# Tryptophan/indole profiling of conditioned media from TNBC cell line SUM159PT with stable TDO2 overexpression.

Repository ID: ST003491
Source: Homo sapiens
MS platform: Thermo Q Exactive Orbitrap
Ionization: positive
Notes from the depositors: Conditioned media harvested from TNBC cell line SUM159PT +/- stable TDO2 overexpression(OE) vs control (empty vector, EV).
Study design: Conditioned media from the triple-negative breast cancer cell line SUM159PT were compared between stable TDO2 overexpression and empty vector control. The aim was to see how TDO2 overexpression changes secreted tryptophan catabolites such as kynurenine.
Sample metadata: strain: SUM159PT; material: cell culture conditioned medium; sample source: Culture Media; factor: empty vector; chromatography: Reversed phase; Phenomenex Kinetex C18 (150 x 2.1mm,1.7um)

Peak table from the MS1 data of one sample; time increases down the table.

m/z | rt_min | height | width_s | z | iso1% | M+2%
330.165 | 1.69 | 1.5e5 | 1 | - | - | -
137.081 | 1.69 | 1.3e5 | 1 | - | - | -
334.139 | 1.69 | 7.4e4 | 2 | - | - | -
129.055 | 1.69 | 6.2e4 | 3 | - | - | -
181.988 | 1.69 | 5.6e4 | 10 | - | - | -
327.201 | 1.70 | 4.6e5 | 1 | - | - | -
272.233 | 1.70 | 3.8e5 | 1 | - | - | -
358.207 | 1.70 | 3.4e5 | 1 | - | - | -
371.227 | 1.70 | 3.0e5 | 1 | - | - | -
158.096 | 1.70 | 2.5e5 | 2 | - | - | -
265.154 | 1.70 | 1.9e5 | 1 | - | - | -
143.107 | 1.70 | 1.5e5 | 2 | - | - | -
115.075 | 1.70 | 1.1e5 | 6 | - | - | -
183.099 | 1.70 | 1.0e5 | 1 | - | - | -
201.109 | 1.70 | 8.9e4 | 2 | - | - | -
248.185 | 1.70 | 8.0e4 | 1 | - | - | -
211.094 | 1.70 | 6.6e4 | 1 | - | - | -
124.041 | 1.70 | 4.9e4 | 3 | - | - | -
172.097 | 1.70 | 4.0e4 | 2 | - | - | -
164.136 | 1.70 | 3.6e4 | 46 | - | - | -
135.101 | 1.70 | 5.1e5 | 2 | - | - | -
249.157 | 1.70 | 4.6e5 | 1 | 1 | 9 | -
110.522 | 1.70 | 2.3e5 | 2 | - | - | -
155.154 | 1.70 | 2.2e5 | 2 | - | - | -
225.109 | 1.70 | 1.9e5 | 2 | - | - | -
186.981 | 1.70 | 1.9e5 | 12 | - | - | -
167.107 | 1.70 | 1.8e5 | 3 | - | - | -
304.211 | 1.70 | 1.6e5 | 2 | - | - | -
199.029 | 1.70 | 1.6e5 | 9 | - | - | -
169.977 | 1.70 | 1.4e5 | 20 | - | - | -
174.112 | 1.70 | 1.3e5 | 1 | - | - | -
150.128 | 1.70 | 1.1e5 | 5 | - | - | -
89.060 | 1.70 | 1.1e5 | 5 | - | - | -
111.984 | 1.70 | 1.0e5 | 20 | - | - | -
127.039 | 1.70 | 1.0e5 | 2 | - | - | -
209.138 | 1.70 | 9.5e4 | 2 | - | - | -
150.996 | 1.70 | 6.5e4 | 9 | - | - | -
85.065 | 1.70 | 6.3e4 | 6 | - | - | -
149.096 | 1.70 | 4.0e4 | 2 | - | - | -
212.143 | 1.71 | 4.9e5 | 56 | 1 | 19 | -
80.049 | 1.71 | 4.8e5 | 5 | - | - | -
167.998 | 1.71 | 2.5e5 | 10 | - | - | -
112.519 | 1.71 | 2.4e5 | 2 | - | - | -
202.043 | 1.71 | 2.2e5 | 1 | - | - | -
82.065 | 1.71 | 2.0e5 | 6 | - | - | -
190.050 | 1.71 | 1.7e5 | 2 | - | - | -
156.102 | 1.71 | 8.5e4 | 2 | - | - | -
139.075 | 1.71 | 8.4e4 | 3 | - | - | -
128.107 | 1.71 | 4.5e4 | 1 | - | - | -
301.140 | 1.71 | 3.8e4 | 16 | - | - | -
217.107 | 1.72 | 5.7e5 | 1 | - | - | -
97.991 | 1.72 | 5.5e5 | 8 | - | - | -
123.040 | 1.72 | 5.4e5 | 10 | 1 | 13 | 15
184.985 | 1.72 | 5.0e5 | 11 | - | - | -
564.358 | 1.72 | 4.6e5 | 1 | - | - | -
279.170 | 1.72 | 4.2e5 | 1 | - | - | -
102.535 | 1.72 | 3.6e5 | 10 | - | - | -
287.080 | 1.72 | 3.4e5 | 1 | - | - | -
171.149 | 1.72 | 2.9e5 | 56 | - | - | -
276.126 | 1.72 | 2.8e5 | 1 | - | - | -
145.035 | 1.72 | 2.6e5 | 48 | - | - | -
280.174 | 1.72 | 2.0e5 | 1 | - | - | -
171.034 | 1.72 | 1.7e5 | 7 | - | - | -
190.979 | 1.72 | 1.7e5 | 10 | - | - | -
99.080 | 1.72 | 1.7e5 | 2 | - | - | -
124.087 | 1.72 | 1.6e5 | 9 | - | - | -
173.081 | 1.72 | 1.6e5 | 1 | - | - | -
94.545 | 1.72 | 1.5e5 | 3 | - | - | -
195.993 | 1.72 | 1.4e5 | 9 | - | - | -
289.162 | 1.72 | 1.3e5 | 1 | - | - | -
118.032 | 1.72 | 1.2e5 | 4 | - | - | -
174.957 | 1.72 | 1.1e5 | 6 | - | - | -
104.030 | 1.72 | 1.1e5 | 8 | - | - | -
157.994 | 1.72 | 9.6e4 | 9 | - | - | -
141.091 | 1.72 | 9.4e4 | 8 | - | - | -
192.976 | 1.72 | 9.2e4 | 10 | - | - | -
223.154 | 1.72 | 8.6e4 | 2 | - | - | -
155.070 | 1.72 | 8.3e4 | 2 | - | - | -
178.990 | 1.72 | 7.4e4 | 11 | - | - | -
144.065 | 1.72 | 7.3e4 | 3 | - | - | -
79.042 | 1.72 | 6.0e4 | 5 | - | - | -
127.075 | 1.72 | 5.4e4 | 20 | - | - | -
185.983 | 1.72 | 4.9e4 | 13 | - | - | -
199.096 | 1.72 | 4.3e4 | 7 | - | - | -
91.006 | 1.72 | 3.8e4 | 4 | - | - | -
181.086 | 1.72 | 3.2e4 | 3 | - | - | -
156.081 | 1.72 | 3.7e5 | 1 | - | - | -
159.083 | 1.72 | 3.4e5 | 4 | - | - | -
153.993 | 1.72 | 1.8e5 | 11 | - | - | -
155.118 | 1.72 | 1.6e5 | 1 | - | - | -
157.988 | 1.72 | 1.3e5 | 10 | - | - | -
160.097 | 1.72 | 1.3e5 | 2 | - | - | -
144.102 | 1.72 | 1.2e5 | 5 | - | - | -
260.185 | 1.72 | 1.2e5 | 2 | - | - | -
195.088 | 1.72 | 1.1e5 | 1 | - | - | -
102.532 | 1.72 | 8.0e4 | 8 | - | - | -
194.975 | 1.72 | 7.3e4 | 10 | - | - | -
97.065 | 1.72 | 6.6e4 | 7 | - | - | -
153.127 | 1.72 | 5.8e4 | 9 | - | - | -
120.026 | 1.72 | 5.7e4 | 3 | - | - | -
116.524 | 1.72 | 4.8e4 | 8 | - | - | -
223.093 | 1.72 | 4.7e4 | 7 | - | - | -
159.989 | 1.72 | 4.6e4 | 8 | - | - | -
165.983 | 1.72 | 4.4e4 | 8 | - | - | -
176.952 | 1.72 | 4.2e4 | 13 | - | - | -
149.988 | 1.72 | 3.0e4 | 2 | - | - | -
498.400 | 1.73 | 5.4e5 | 1 | 1 | 28 | -
268.190 | 1.73 | 4.3e5 | 2 | 1 | 19 | -
470.369 | 1.73 | 2.6e5 | 1 | - | - | -
193.143 | 1.73 | 3.6e5 | 2 | - | - | -
588.408 | 1.73 | 3.4e5 | 1 | - | - | -
231.122 | 1.73 | 3.2e5 | 1 | - | - | -
238.201 | 1.73 | 2.0e5 | 2 | - | - | -
227.677 | 1.73 | 1.6e5 | 1 | - | - | -
221.066 | 1.73 | 1.3e5 | 1 | - | - | -
158.117 | 1.73 | 1.1e5 | 4 | - | - | -
189.148 | 1.73 | 1.1e5 | 2 | - | - | -
213.111 | 1.73 | 1.0e5 | 2 | - | - | -
211.130 | 1.73 | 8.4e4 | 2 | - | - | -
296.185 | 1.73 | 7.6e4 | 1 | - | - | -
137.060 | 1.73 | 3.9e4 | 5 | - | - | -
210.110 | 1.74 | 5.1e5 | 1 | - | - | -
188.128 | 1.74 | 4.7e5 | 1 | - | - | -
277.118 | 1.74 | 2.9e5 | 1 | - | - | -
142.123 | 1.74 | 2.6e5 | 1 | - | - | -
171.138 | 1.74 | 2.2e5 | 2 | - | - | -
183.102 | 1.74 | 1.4e5 | 4 | - | - | -
272.131 | 1.74 | 1.3e5 | 1 | - | - | -
153.091 | 1.74 | 1.1e5 | 8 | - | - | -
124.112 | 1.74 | 9.5e4 | 1 | - | - | -
112.518 | 1.74 | 8.9e4 | 5 | - | - | -
125.096 | 1.74 | 8.2e4 | 5 | - | - | -
165.091 | 1.74 | 6.1e4 | 8 | - | - | -
201.232 | 1.74 | 4.9e4 | 2 | - | - | -
119.014 | 1.74 | 4.5e4 | 11 | - | - | -
140.951 | 1.74 | 3.9e4 | 9 | - | - | -
316.129 | 1.74 | 2.8e5 | 1 | - | - | -
374.170 | 1.74 | 1.5e5 | 1 | - | - | -
259.151 | 1.74 | 1.4e5 | 1 | - | - | -
237.169 | 1.74 | 1.3e5 | 1 | - | - | -
149.117 | 1.74 | 1.2e5 | 2 | - | - | -
331.138 | 1.74 | 1.2e5 | 1 | - | - | -
212.164 | 1.74 | 1.0e5 | 1 | - | - | -
113.096 | 1.74 | 9.3e4 | 4 | - | - | -
239.175 | 1.74 | 7.7e4 | 3 | - | - | -
111.016 | 1.74 | 7.4e4 | 5 | - | - | -
220.009 | 1.74 | 6.8e4 | 1 | - | - | -
211.169 | 1.74 | 6.3e4 | 4 | - | - | -
125.060 | 1.74 | 6.0e4 | 7 | - | - | -
111.024 | 1.74 | 5.2e4 | 4 | - | - | -
332.206 | 1.74 | 5.1e4 | 5 | - | - | -
122.060 | 1.74 | 4.6e4 | 6 | - | - | -
129.091 | 1.74 | 3.9e4 | 6 | - | - | -
179.143 | 1.74 | 3.6e4 | 3 | - | - | -
171.099 | 1.75 | 2.7e5 | 3 | - | - | -
182.190 | 1.75 | 1.2e5 | 1 | - | - | -
73.065 | 1.75 | 8.3e4 | 4 | - | - | -
213.141 | 1.76 | 4.6e5 | 2 | 1 | 10 | -
218.211 | 1.76 | 3.1e5 | 1 | - | - | -
185.165 | 1.76 | 1.5e5 | 2 | - | - | -
261.126 | 1.76 | 1.0e5 | 1 | - | - | -
318.190 | 1.76 | 4.2e4 | 5 | - | - | -
290.196 | 1.76 | 3.3e4 | 6 | - | - | -
275.074 | 1.76 | 4.8e5 | 1 | - | - | -
194.081 | 1.76 | 4.5e5 | 2 | - | - | -
245.138 | 1.76 | 3.4e5 | 2 | - | - | -
189.094 | 1.76 | 2.8e5 | 1 | - | - | -
204.123 | 1.76 | 2.6e5 | 1 | - | - | -
362.253 | 1.76 | 2.1e5 | 2 | - | - | -
223.045 | 1.76 | 1.9e5 | 1 | - | - | -
227.127 | 1.76 | 1.8e5 | 2 | - | - | -
285.130 | 1.76 | 1.3e5 | 2 | - | - | -
177.040 | 1.76 | 1.3e5 | 1 | - | - | -
123.117 | 1.76 | 9.8e4 | 2 | - | - | -
123.080 | 1.76 | 9.8e4 | 6 | - | - | -
268.103 | 1.76 | 6.9e4 | 1 | - | - | -
157.086 | 1.76 | 4.1e4 | 5 | - | - | -
287.232 | 1.77 | 1.7e5 | 1 | - | - | -
169.122 | 1.77 | 1.1e5 | 6 | - | - | -
255.120 | 1.77 | 9.0e4 | 2 | - | - | -
187.097 | 1.77 | 7.6e4 | 4 | - | - | -
252.120 | 1.77 | 7.3e4 | 2 | - | - | -
136.076 | 1.77 | 6.2e4 | 8 | - | - | -
209.078 | 1.77 | 5.7e4 | 2 | - | - | -
184.169 | 1.77 | 5.4e4 | 2 | - | - | -
274.201 | 1.77 | 3.4e4 | 3 | - | - | -
100.039 | 1.77 | 3.1e4 | 7 | - | - | -
344.206 | 1.77 | 5.2e5 | 2 | - | - | -
619.272 | 1.77 | 5.0e5 | 1 | 1 | 30 | -
129.054 | 1.77 | 4.1e5 | 2 | - | - | -
147.065 | 1.77 | 3.5e5 | 2 | - | - | -
119.085 | 1.77 | 2.5e5 | 2 | - | - | -
107.085 | 1.77 | 2.1e5 | 2 | - | - | -
219.064 | 1.77 | 1.7e5 | 2 | - | - | -
210.078 | 1.77 | 1.6e5 | 2 | - | - | -
281.138 | 1.77 | 1.4e5 | 2 | - | - | -
132.081 | 1.77 | 1.4e5 | 2 | - | - | -
227.154 | 1.77 | 1.4e5 | 1 | - | - | -
218.064 | 1.77 | 1.3e5 | 2 | - | - | -
331.204 | 1.77 | 1.3e5 | 1 | - | - | -
